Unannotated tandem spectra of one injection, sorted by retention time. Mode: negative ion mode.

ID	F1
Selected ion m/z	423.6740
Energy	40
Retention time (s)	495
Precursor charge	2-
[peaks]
227.2012:100%

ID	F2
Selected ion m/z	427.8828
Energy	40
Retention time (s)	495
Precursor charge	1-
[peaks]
228.2047:100% 230.2098:59% 229.2072:59%
227.2012:37% 78.9578:6%

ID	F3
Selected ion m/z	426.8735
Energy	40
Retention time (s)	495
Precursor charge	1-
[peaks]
229.2073:100% 227.2013:80% 228.2047:72%
78.9578:7% 230.2095:6%

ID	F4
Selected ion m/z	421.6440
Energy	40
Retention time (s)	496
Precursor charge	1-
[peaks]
253.2169:100% 225.1854:29% 218.8468:24%
78.9577:20% 152.9946:18% 227.2007:15%
218.8220:9% 254.2222:8% 110.9837:6%
167.0096:6% 185.0212:4%

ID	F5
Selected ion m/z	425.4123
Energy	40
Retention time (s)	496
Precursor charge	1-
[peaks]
228.2048:100% 227.2013:43% 78.9578:5%

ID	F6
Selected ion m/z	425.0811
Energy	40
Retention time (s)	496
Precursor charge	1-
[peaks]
227.2018:100% 228.2047:34%

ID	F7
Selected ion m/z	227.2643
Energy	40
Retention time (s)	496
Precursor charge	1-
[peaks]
227.2012:100% 227.2677:1% 227.2568:1%
227.1477:1%

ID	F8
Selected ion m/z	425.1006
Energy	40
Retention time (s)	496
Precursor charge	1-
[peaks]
227.2015:100% 228.2047:63% 78.9578:7%

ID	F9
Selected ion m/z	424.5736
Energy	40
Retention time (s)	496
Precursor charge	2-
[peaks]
227.2015:100% 228.2047:5%

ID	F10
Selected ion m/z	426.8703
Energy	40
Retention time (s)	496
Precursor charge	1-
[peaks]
229.2072:100% 227.2011:80% 228.2045:74%
78.9578:8% 230.2099:6%

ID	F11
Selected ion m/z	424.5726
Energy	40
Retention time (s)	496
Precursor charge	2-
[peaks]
227.2017:100%

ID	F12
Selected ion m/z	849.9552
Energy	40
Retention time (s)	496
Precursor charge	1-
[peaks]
227.2012:100% 424.2466:54% 228.2041:5%

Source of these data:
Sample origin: Edwardsiella tarda
Acquired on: Agilent 6470A
This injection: material: Bacterial cells; medium: M9 minimal medium; strain: ATCC 15947; time: 5 h; treatment: control (no arginine); chromatography: Normal phase; Agilent ZORBAX Eclipse Plus C18 (100 x 2.1 mm, 3.5 µm)
Dataset: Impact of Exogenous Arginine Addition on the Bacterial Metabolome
